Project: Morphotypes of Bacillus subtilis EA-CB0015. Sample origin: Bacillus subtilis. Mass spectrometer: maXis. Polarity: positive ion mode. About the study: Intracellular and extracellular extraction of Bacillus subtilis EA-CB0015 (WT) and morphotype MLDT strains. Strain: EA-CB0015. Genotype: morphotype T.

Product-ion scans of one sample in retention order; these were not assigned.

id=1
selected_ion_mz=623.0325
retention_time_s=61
          m/z    intensidad
===========================
      623.036           683
      558.014           491
      541.007           183
      540.005           999
      477.987           637
      475.993           302
      457.989            97
      455.987           290
      415.974           191
      413.976           255
      393.971           359
      373.961            81
      351.959           142
      331.953           191
      291.939           110
      290.927            73
      289.939           139
      125.993            94

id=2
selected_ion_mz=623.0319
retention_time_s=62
          m/z    intensidad
===========================
      623.032           840
      558.017           334
      541.007           126
      540.007           999
      477.989           296
      475.994           214
      457.982            70
      455.986           204
      415.972           138
      413.977           143
      395.964            49
      393.969           222
      351.960            87
      331.953           110
      291.938            43
      290.930            49
      289.941            69
      269.936            44

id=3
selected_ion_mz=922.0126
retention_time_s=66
          m/z    intensidad
===========================
      922.013           999
      909.259            22
      789.996            52
      718.109            31
      670.084            25
      623.965            18
      622.037            44
      619.125            37
      618.149            21
      597.599            23
      545.100            21
      524.535            22
      472.021            23
      303.127            31
      301.129           102
      298.210            20
      296.028            18
      211.034            19

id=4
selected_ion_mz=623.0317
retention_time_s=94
          m/z    intensidad
===========================
      623.033           831
      558.017           332
      541.009           123
      540.006           999
      478.986            54
      477.989           432
      475.992           263
      457.984            68
      455.985           209
      415.971           167
      413.976           152
      393.970           263
      373.966            54
      353.956            51
      351.960           101
      331.953           126
      289.943            63
      287.947            51

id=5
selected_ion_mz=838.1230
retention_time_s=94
          m/z    intensidad
===========================
      691.167            48
      644.019           331
      623.033            80
      622.025           999
      621.917            46
      550.559            48
      401.041            46
      394.161            41
      256.955            41
      219.071            54
      218.097            45
      217.099           406
      210.031            46
      177.054            45
      148.068            47
      144.080           446
      144.041            42
      116.066            40

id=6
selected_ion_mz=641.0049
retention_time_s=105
          m/z    intensidad
===========================
      603.022           104
      602.023           999
      582.008           137
      520.018            83
      518.005           138
      457.973            83
      399.247            82
      380.062           109
      373.958            93
      315.159            89
      307.152           102
      287.136            90
      271.168            95
      257.159            97
      211.141            83
      203.130            85
      186.061            85
      138.066           175

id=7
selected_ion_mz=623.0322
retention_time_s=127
          m/z    intensidad
===========================
      623.031           919
      558.017           338
      541.007           136
      540.006           999
      478.987            49
      477.988           402
      475.992           246
      457.982            79
      455.986           193
      415.971           152
      413.976           147
      393.970           232
      353.955            47
      351.957            94
      331.953           134
      329.956            51
      289.943            65
      287.946            47

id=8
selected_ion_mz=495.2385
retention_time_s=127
          m/z    intensidad
===========================
      415.916            51
      332.129            59
      331.177            58
      285.201            56
      281.121            50
      272.166            60
      268.138            65
      260.121           109
      259.114           999
      232.050            51
      215.101            55
      187.088            59
      185.051            54
      177.080            51
      166.094            74
      147.108            50
      125.068            50
      120.080           105

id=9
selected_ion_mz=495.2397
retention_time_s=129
          m/z    intensidad
===========================
      382.193            70
      382.114            95
      332.122            66
      274.118            65
      261.118            76
      260.119           104
      259.113           999
      253.164            71
      243.137            58
      240.143            62
      235.111           106
      234.139            69
      230.119            67
      214.126            66
      187.104           111
      136.070            79
      133.054            58
      102.057            65

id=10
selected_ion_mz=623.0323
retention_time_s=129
          m/z    intensidad
===========================
      623.032           803
      558.016           326
      541.010           113
      540.006           999
      477.990           397
      475.994           249
      457.983            72
      455.987           226
      415.972           131
      413.977           167
      395.967            52
      393.970           235
      353.953            54
      351.959            97
      333.948            48
      331.953           125
      291.937            48
      289.944            73

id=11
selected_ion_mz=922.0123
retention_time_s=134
          m/z    intensidad
===========================
      922.015           999
      920.381            21
      806.838            24
      789.987            29
      687.251            17
      622.039            24
      592.224            17
      561.275            23
      545.959            20
      520.196            17
      507.392            18
      453.721            31
      335.126            21
      301.133            22
      301.072           122
      283.121            22
      279.096            20
      248.994            21

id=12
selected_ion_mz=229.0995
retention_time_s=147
          m/z    intensidad
===========================
      229.099           157
      203.077            75
      200.040            89
      184.096           236
      183.090           999
      181.106            77
      171.087            90
      163.093            78
      157.081            92
      149.056            88
      146.061            70
      141.030            72
      140.110            71
      139.087           353
      138.077           380
      136.102           132
      135.091           165
      110.066            92

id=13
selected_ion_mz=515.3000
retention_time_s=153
          m/z    intensidad
===========================
      487.250           117
      369.171            92
      289.183           156
      268.130           109
      246.108           104
      230.112            95
      229.120            84
      227.176           184
      218.149           200
      201.132            97
      200.180           124
      200.139           208
      199.181           999
      199.108           160
      189.089            88
      181.097           106
      171.112           174
      129.103           455

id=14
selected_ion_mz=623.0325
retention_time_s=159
          m/z    intensidad
===========================
      623.032           961
      558.016           369
      541.008           106
      540.006           999
      477.988           390
      475.993           246
      457.981            71
      455.986           230
      415.972           156
      413.976           142
      393.970           230
      373.961            51
      351.958           101
      331.953           105
      289.943            77
      287.948            52
      269.937            51
      125.993            57

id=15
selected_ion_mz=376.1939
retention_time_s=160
          m/z    intensidad
===========================
      359.131           105
      339.148            65
      338.143           178
      267.110            96
      263.099            68
      251.149            98
      244.088            85
      243.088           999
      229.121            94
      200.081            67
      197.094            80
      188.073            75
      187.109           136
      172.088            91
      167.093            67
      141.103            80
      129.103           120
      110.072           195

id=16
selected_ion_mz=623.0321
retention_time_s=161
          m/z    intensidad
===========================
      623.031           999
      559.020            46
      558.015           371
      541.009           114
      540.005           987
      477.989           392
      475.994           221
      457.985            65
      455.987           199
      415.972           134
      413.977           142
      393.970           211
      353.955            50
      351.956            78
      331.953           113
      291.937            44
      289.942            68
      269.937            47

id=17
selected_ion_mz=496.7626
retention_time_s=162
          m/z    intensidad
===========================
      480.219            81
      438.174            92
      436.267            82
      381.149           145
      351.177            91
      324.128            98
      323.183           173
      267.108            67
      252.108           145
      215.140           147
      212.145            74
      211.143           424
      195.086            79
      187.072            62
      184.151           110
      183.150           999
      118.087            67
      110.073           264

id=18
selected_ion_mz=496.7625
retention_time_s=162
          m/z    intensidad
===========================
      452.209            79
      381.151            70
      353.160            74
      351.175           119
      324.125            81
      323.175           181
      252.109           173
      234.097            64
      226.154           167
      224.118            83
      215.139           268
      211.144           372
      195.085            85
      185.165            67
      183.151           999
      175.114            72
      129.102            95
      110.073           223

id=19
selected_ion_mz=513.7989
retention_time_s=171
          m/z    intensidad
===========================
      460.251           236
      393.224           164
      353.211           201
      325.221           531
      313.198           171
      296.172           181
      272.159           581
      255.153           194
      254.150           999
      229.155           175
      228.134           230
      212.142           220
      197.127           257
      197.105           222
      186.126           162
      171.114           475
      169.133           288
      155.117           209

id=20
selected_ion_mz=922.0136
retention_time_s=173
          m/z    intensidad
===========================
      922.011           999
      920.416            27
      905.149            28
      789.988            42
      656.339            31
      567.313            32
      483.256           108
      442.237            28
      398.122            28
      397.233            26
      375.201            25
      329.146            76
      298.113            26
      287.135            31
      230.115            33
      205.099            25
      140.082            27
       96.061            32

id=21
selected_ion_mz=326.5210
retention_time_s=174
          m/z    intensidad
===========================
      324.196           122
      318.211           131
      266.115           124
      256.109           147
      228.170           162
      199.144           123
      171.065           152
      170.062           999
      169.078           178
      167.065           543
      166.094           172
      159.095           532
      136.071           128
      132.082           612
      130.064           434
      129.105           273
      120.083           452
      110.071           209

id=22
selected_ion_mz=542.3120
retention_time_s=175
          m/z    intensidad
===========================
      410.237           511
      382.241           301
      311.172           920
      268.181           260
      258.146           270
      254.150           311
      229.155           843
      228.136           312
      226.159           317
      215.145           271
      214.121           262
      197.107           324
      171.115           553
      169.136           587
      159.076           276
      144.122           270
      143.117           999
      129.106           308

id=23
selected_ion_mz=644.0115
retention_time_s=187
          m/z    intensidad
===========================
      602.021           252
      410.231           331
      382.241           133
      329.180           134
      328.182           200
      315.163           164
      312.171           131
      311.169           336
      297.153           221
      228.132           134
      225.161           128
      216.139           150
      215.139           999
      215.105           186
      203.107           151
      201.127           130
      171.113           361
      143.117           385

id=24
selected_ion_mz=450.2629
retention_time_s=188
          m/z    intensidad
===========================
      260.194           178
      258.142           131
      249.163           300
      240.131           353
      237.024           123
      236.142           159
      235.146           338
      229.152           126
      227.174           136
      219.020           138
      203.067           174
      201.005           199
      197.162           162
      137.081           139
      136.076           999
      130.088           233
      129.101           367
      120.081           152

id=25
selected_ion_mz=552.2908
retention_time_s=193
          m/z    intensidad
===========================
      530.306           464
      529.300           999
      431.196           182
      383.201           178
      362.174           249
      327.172           223
      326.171           465
      319.162           914
      263.103           231
      262.119           812
      235.107           418
      215.101           920
      211.147           186
      204.134           602
      187.107           574
      183.149           509
      129.092           187
      120.081           850

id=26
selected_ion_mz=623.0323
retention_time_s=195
          m/z    intensidad
===========================
      623.031           855
      558.016           353
      541.007           116
      540.005           999
      477.989           390
      475.993           230
      457.983            73
      455.986           175
      415.970           145
      413.976           136
      393.969           234
      373.964            51
      353.954            50
      351.959            83
      331.951           125
      289.943            82
      283.138            48
      269.936            49

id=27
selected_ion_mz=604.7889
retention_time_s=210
          m/z    intensidad
===========================
      512.210           127
      303.154           207
      302.150           999
      283.139            57
      205.098           148
      188.072            62

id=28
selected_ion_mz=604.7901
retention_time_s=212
          m/z    intensidad
===========================
      593.242            69
      512.221           130
      460.213            78
      440.228            67
      397.210            65
      368.190            67
      327.131            80
      303.148           214
      302.150           999
      284.134            80
      253.083            67
      238.123           108
      218.137            69
      213.164            84
      205.094           145
      188.070            91
      172.078            70
      169.094            67

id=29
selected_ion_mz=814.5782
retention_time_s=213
          m/z    intensidad
===========================
      814.579           999
      793.604             6
      415.776             6

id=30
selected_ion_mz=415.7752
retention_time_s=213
          m/z    intensidad
===========================
      415.773           999
      406.777            37
      396.303            29
      378.210            40
      350.720            32
      350.231            55
      322.247            29
      302.145            32
      294.187            85
      293.680            84
      292.224            29
      256.137            30
      237.140            49
      212.054            25
      209.160            37
      201.117            31
      114.091            32
       96.082            47

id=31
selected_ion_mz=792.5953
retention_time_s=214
          m/z    intensidad
===========================
      792.595           999
      776.579            42
      775.591           122
      774.585           293
      680.518            34
      679.500            69
      662.510            43
      661.499            57
      567.414            42
      548.417            66
      453.354            30
      435.329            77
      341.235            59
      340.259            35
      323.250            28
      322.246           104
      228.157            50
      209.165            86

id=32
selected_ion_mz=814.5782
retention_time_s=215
          m/z    intensidad
===========================
      814.580           999
      793.595             8
      665.261             6
      622.022            12
      540.015             7
      511.250            12
      407.213             8
      398.164             8
      391.735             7
      380.150             8
      371.145             6
      302.147            15
      228.177             9
      197.125             6
      185.165             6
      147.080             6
      132.104             9
       97.061             6

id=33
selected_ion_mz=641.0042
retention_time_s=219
          m/z    intensidad
===========================
      602.025           999
      582.025            59
      559.047            72
      538.005            63
      526.319            93
      522.016            82
      402.196            66
      386.035            61
      385.220            72
      358.152            62
      356.147            64
      337.670            86
      297.147            67
      213.161            59
      213.129            68
      160.065            86
      152.078            58
      141.112            81

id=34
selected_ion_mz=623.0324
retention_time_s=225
          m/z    intensidad
===========================
      623.032           880
      558.017           330
      541.006           109
      540.006           999
      477.988           402
      475.993           259
      457.984            68
      455.987           210
      415.972           146
      413.977           137
      393.970           255
      353.954            65
      351.957            87
      331.953           142
      290.925            52
      289.943            82
      287.948            56
      269.937            52

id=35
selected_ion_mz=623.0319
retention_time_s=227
          m/z    intensidad
===========================
      623.032           844
      558.015           324
      541.010           122
      540.005           999
      478.986            44
      477.990           401
      475.994           245
      457.983            85
      455.987           202
      415.971           146
      413.975           162
      395.963            45
      393.970           243
      351.960            96
      331.952           123
      290.927            47
      289.943            70
      287.948            63

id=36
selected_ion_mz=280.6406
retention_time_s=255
          m/z    intensidad
===========================
      270.106           144
      266.102            74
      266.058            74
      256.085           125
      245.107           110
      236.048           166
      219.051            82
      211.040           131
      210.029           654
      193.023            94
      192.019           999
      177.011           165
      174.007           631
      170.999            90
      168.016           180
      123.097            79
       97.106            78
       97.056            77

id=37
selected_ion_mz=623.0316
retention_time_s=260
          m/z    intensidad
===========================
      623.032           999
      558.017           314
      541.007           129
      540.005           955
      478.990            54
      477.988           390
      475.992           266
      457.982            73
      455.988           237
      415.971           137
      413.977           161
      395.965            53
      393.970           219
      373.962            46
      353.956            51
      351.961            75
      331.953           122
      289.944            76

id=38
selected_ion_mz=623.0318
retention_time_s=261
          m/z    intensidad
===========================
      623.032           999
      559.020            44
      558.017           334
      541.009            98
      540.006           950
      478.990            51
      477.989           365
      475.993           216
      457.981            60
      455.987           230
      415.976           140
      413.976           121
      395.965            49
      393.970           215
      351.959            90
      331.953           118
      311.948            45
      289.944            75

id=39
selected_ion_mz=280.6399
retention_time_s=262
          m/z    intensidad
===========================
      278.193            71
      271.154            66
      270.141            86
      270.104           138
      241.050            75
      240.043            89
      234.025            85
      222.026           310
      210.029           415
      204.012           227
      193.018            78
      192.018           999
      177.004            87
      174.005           411
      168.014           155
      111.084            72
      110.978            65
       95.085           115

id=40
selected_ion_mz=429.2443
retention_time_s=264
          m/z    intensidad
===========================
      429.246           999
      402.216            35
      385.177            29
      384.200            89
      366.246            30
      358.228            92
      356.205            44
      342.197            29
      341.219            64
      340.213           264
      330.197            40
      324.187            39
      322.201            64
      310.203            28
      300.179            30
      298.169            32
      288.180            34
      203.055            55

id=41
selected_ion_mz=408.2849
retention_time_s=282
          m/z    intensidad
===========================
      408.289           200
      390.280            54
      354.191            49
      346.293            63
      321.256           169
      304.245           307
      303.241           999
      303.177            49
      275.250            74
      165.144            58
      163.124            83
      137.113            46
      106.049            58

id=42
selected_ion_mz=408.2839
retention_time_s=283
          m/z    intensidad
===========================
      408.286           180
      390.273            58
      346.284            41
      321.256           117
      304.245           200
      303.242           999
      275.243            56

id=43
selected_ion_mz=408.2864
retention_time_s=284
          m/z    intensidad
===========================
      408.287           192
      391.282            68
      390.269            75
      364.285            41
      321.258            83
      304.246           225
      303.243           999
      275.248            76
      151.126            51

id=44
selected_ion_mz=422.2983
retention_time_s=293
          m/z    intensidad
===========================
      422.302           207
      360.299           104
      321.253           137
      304.245           196
      303.242           999

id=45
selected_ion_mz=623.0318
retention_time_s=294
          m/z    intensidad
===========================
      623.031           960
      558.018           339
      541.008           130
      540.007           999
      478.985            51
      477.988           367
      475.993           239
      457.983            60
      455.988           166
      415.971           139
      413.977           147
      393.972           194
      373.963            42
      353.952            56
      351.959            82
      331.952            98
      289.941            62
      287.946            42

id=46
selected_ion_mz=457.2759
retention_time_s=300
          m/z    intensidad
===========================
      457.276           999
      386.223            23
      370.218            31
      368.209            26
      366.188            20
      354.219            23
      340.214            35
      337.240            19
      329.201            53
      324.220            29
      315.177            31
      312.188            50
      311.189            99
      295.226            23
      203.054           119
      167.035            20
      159.080            20
      143.036            25

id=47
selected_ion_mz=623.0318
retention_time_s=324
          m/z    intensidad
===========================
      623.032           822
      558.015           349
      541.007           100
      540.005           999
      477.989           378
      475.994           220
      457.987            63
      455.987           183
      415.973           147
      413.977           132
      393.972           203
      352.945            47
      351.960            86
      331.954           110
      290.926            47
      289.943            56
      287.948            55

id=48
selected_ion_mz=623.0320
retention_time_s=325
          m/z    intensidad
===========================
      623.032           905
      558.017           371
      541.006           115
      540.006           999
      478.985            57
      477.990           434
      475.993           276
      457.987            65
      455.988           228
      415.972           143
      413.976           141
      395.965            61
      393.969           235
      351.959            89
      333.949            55
      331.954           119
      291.938            58
      289.943            93

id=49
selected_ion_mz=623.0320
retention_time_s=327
          m/z    intensidad
===========================
      623.032           956
      558.018           329
      541.009           135
      540.007           999
      478.989            62
      477.990           390
      475.992           232
      457.983            70
      455.988           192
      415.971           162
      413.977           169
      393.969           255
      353.955            56
      351.961           118
      331.953           144
      291.936            57
      289.944            61
      287.946            65

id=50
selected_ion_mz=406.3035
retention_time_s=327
          m/z    intensidad
===========================
      406.305           307
      344.312            63
      335.274           167
      323.095            64
      318.266           365
      317.257           999
      317.162            61
      309.097            58
      304.066            58
      303.117            56
      290.268            66
      289.265           184
      284.182            57
      278.238            60
      193.030            55
      163.128            54
      137.104           100
      116.988            80

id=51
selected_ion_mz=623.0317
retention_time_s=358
          m/z    intensidad
===========================
      623.032           966
      558.016           321
      541.009           117
      540.006           999
      477.990           381
      475.994           251
      457.983            51
      455.985           187
      415.972           157
      413.976           190
      393.969           235
      353.957            55
      351.959           103
      331.953           117
      291.937            48
      290.926            45
      289.944            85
      125.992            48

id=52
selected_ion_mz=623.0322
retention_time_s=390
          m/z    intensidad
===========================
      623.034           773
      558.016           374
      541.008           109
      540.007           999
      478.987            67
      477.988           466
      475.993           226
      457.986            91
      455.990           233
      415.973           154
      413.977           173
      393.970           240
      353.956            60
      351.958           135
      331.954           130
      291.939            59
      289.943            72
      287.948            70

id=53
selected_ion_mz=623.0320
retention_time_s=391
          m/z    intensidad
===========================
      623.031           804
      558.018           391
      541.007           111
      540.007           999
      478.987            61
      477.989           392
      475.994           219
      457.985            72
      455.987           192
      415.971           128
      413.977           182
      393.971           249
      353.954            78
      351.960           100
      331.952           157
      289.942            73
      287.947            62
      125.992            70

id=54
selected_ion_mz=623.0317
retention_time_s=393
          m/z    intensidad
===========================
      623.032           803
      558.016           370
      541.006           112
      540.007           999
      477.988           381
      475.994           274
      457.985            63
      455.989           203
      415.970           168
      413.976           176
      393.969           212
      373.964            61
      351.959           100
      331.952           107
      291.941            67
      290.929            64
      289.944            89
      269.939            62

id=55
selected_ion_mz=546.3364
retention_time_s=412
          m/z    intensidad
===========================
      509.279            40
      487.284            48
      472.257            40
      453.215            54
      432.238            83
      431.241           220
      377.188            67
      376.174           234
      375.171           999
      375.090            40
      319.110           415
      264.053            42
      263.051           130
      262.919            47
      142.941            45
      135.967            42

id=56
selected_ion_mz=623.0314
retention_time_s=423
          m/z    intensidad
===========================
      623.031           842
      558.014           340
      541.007           122
      540.004           999
      477.987           444
      475.992           243
      457.982            84
      455.985           263
      415.973           147
      413.976           175
      395.964            62
      393.968           248
      351.959           111
      331.951           157
      289.944            59
      287.947            58
      269.938            60
      125.993            58

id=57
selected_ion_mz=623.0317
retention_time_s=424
          m/z    intensidad
===========================
      623.029           832
      558.015           279
      541.008           102
      540.004           999
      477.988           383
      475.991           232
      457.982            62
      455.984           218
      415.972           118
      413.976           190
      393.969           219
      353.953            56
      352.940            57
      351.956           113
      333.950            60
      331.949           152
      289.941            99
      287.945            62

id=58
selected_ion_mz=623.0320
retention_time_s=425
          m/z    intensidad
===========================
      623.033           827
      558.017           343
      541.008           125
      540.006           999
      477.989           419
      475.992           260
      457.984            66
      455.985           227
      415.972           130
      413.977           176
      393.970           220
      353.953            53
      351.960            87
      333.950            55
      331.954           132
      329.958            55
      290.927            58
      289.945            70

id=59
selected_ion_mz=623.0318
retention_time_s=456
          m/z    intensidad
===========================
      623.032           853
      558.016           378
      541.010           133
      540.007           999
      477.990           494
      475.993           203
      457.982            61
      455.987           203
      415.970           155
      413.977           157
      395.963            55
      393.970           262
      353.955            61
      351.959           105
      331.953           157
      329.958            55
      289.943            86
      269.939            57

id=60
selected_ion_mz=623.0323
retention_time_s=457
          m/z    intensidad
===========================
      623.032           753
      558.016           362
      541.014           100
      540.006           999
      477.989           378
      475.992           249
      457.985            69
      455.986           206
      415.974           190
      413.975           190
      393.972           300
      373.969            68
      353.955            65
      351.960            90
      331.954           145
      329.961            60
      289.944            98
      125.990            62

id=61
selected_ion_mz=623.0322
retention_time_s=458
          m/z    intensidad
===========================
      623.032           895
      558.018           288
      541.010           112
      540.007           999
      478.985            46
      477.990           386
      475.994           178
      457.983            54
      455.986           180
      415.975           142
      413.979           143
      395.966            63
      393.970           243
      351.962           116
      331.951           140
      289.943            76
      287.947            46
      125.992            51

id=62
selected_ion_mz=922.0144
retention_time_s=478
          m/z    intensidad
===========================
      922.008           999
      497.190            39
      232.106            41
      219.019            45
      179.066            45
      178.090            52
      123.038            52

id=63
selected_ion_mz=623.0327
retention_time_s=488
          m/z    intensidad
===========================
      623.032           933
      558.017           307
      541.008           103
      540.006           999
      478.991            62
      477.987           388
      475.991           218
      457.984            65
      455.985           230
      415.974           140
      413.978           138
      395.970            53
      393.967           253
      373.964            48
      352.948            52
      351.960           108
      331.953           148
      289.941            47

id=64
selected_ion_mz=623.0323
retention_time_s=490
          m/z    intensidad
===========================
      623.032           747
      558.017           308
      541.005           103
      540.005           999
      477.989           389
      475.992           262
      457.980            73
      455.984           203
      415.972           143
      413.976           159
      393.968           241
      353.955            69
      351.960           109
      333.948            69
      331.952           131
      329.951            56
      289.942            68
      204.975            66

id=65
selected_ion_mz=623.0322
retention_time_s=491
          m/z    intensidad
===========================
      623.032           909
      558.015           344
      541.006           132
      540.006           999
      477.989           384
      475.994           248
      457.979            53
      455.986           194
      415.970           145
      413.977           161
      393.970           198
      373.962            53
      351.959           100
      333.951            48
      331.951           118
      329.958            48
      287.945            66
      269.937            60

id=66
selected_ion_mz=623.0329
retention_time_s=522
          m/z    intensidad
===========================
      623.032           770
      558.016           384
      541.009           127
      540.006           999
      477.989           412
      475.993           281
      457.982            89
      455.985           184
      415.976           123
      413.978           114
      393.969           265
      391.973            52
      353.954            56
      352.944            51
      351.960           138
      331.951           114
      289.945            79
      287.948            57

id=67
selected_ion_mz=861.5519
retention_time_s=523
          m/z    intensidad
===========================
      787.475            67
      731.432           106
      675.362           182
      619.286            96
      582.221            58
      581.247            76
      563.227           199
      528.302           350
      527.299           711
      472.241           409
      471.238           999
      417.179            60
      416.175           227
      415.176           986
      365.198            69
      267.120           159
      219.178           180
      163.112           208

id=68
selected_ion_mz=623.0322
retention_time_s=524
          m/z    intensidad
===========================
      623.032           838
      558.018           312
      541.011           147
      540.005           999
      478.997            59
      477.989           417
      475.993           221
      457.979            85
      455.986           221
      415.972           135
      413.976           172
      393.970           262
      353.957            71
      351.960            95
      331.953           129
      329.956            61
      289.942            64
      287.947            62

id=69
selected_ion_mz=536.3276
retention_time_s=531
          m/z    intensidad
===========================
      499.277            97
      453.776            50
      421.233            85
      383.179            71
      366.169           301
      365.165           975
      327.120            91
      310.112           118
      310.058            55
      309.104           986
      283.290            75
      282.279           396
      281.300            74
      271.051           146
      254.045           141
      253.041           999
      147.115           119
       95.087            49

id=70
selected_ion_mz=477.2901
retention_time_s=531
          m/z    intensidad
===========================
      366.152            42
      365.170           364
      310.102           105
      309.104           515
      309.039            52
      271.061            55
      254.048           139
      253.041           999
      177.011            46
      148.119            47
      147.117           128
      105.067            41

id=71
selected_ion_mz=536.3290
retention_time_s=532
          m/z    intensidad
===========================
      421.234           103
      383.175            47
      366.172           157
      365.168           679
      327.117            59
      310.108           191
      309.105           999
      282.277           168
      271.053            67
      254.046           159
      253.042           924
      147.118            46

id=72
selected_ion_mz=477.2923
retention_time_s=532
          m/z    intensidad
===========================
      366.170            69
      365.166           239
      310.102            67
      309.102           496
      271.058            75
      254.042           181
      253.042           999
      177.011            44
      147.116           168

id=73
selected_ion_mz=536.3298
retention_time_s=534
          m/z    intensidad
===========================
      422.223            88
      421.231            84
      421.198            61
      408.797            62
      383.178            63
      366.170           270
      365.168           864
      327.114           105
      310.105           217
      309.104           999
      283.284            90
      282.279           578
      271.051            59
      254.045           120
      253.040           813
      193.089            80
      177.012           120
      147.120            64

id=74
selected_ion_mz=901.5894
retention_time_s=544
          m/z    intensidad
===========================
      901.585           999
      660.385            18
      659.348            35
      647.364            22
      646.356            46
      645.352            92
      587.554            14
      538.489            17
      422.750            13
      405.123            14
      365.099            32
      313.273            32
      299.259            17
      269.811            14
      190.060            12
      146.912            14
      135.120            12
      124.086            13
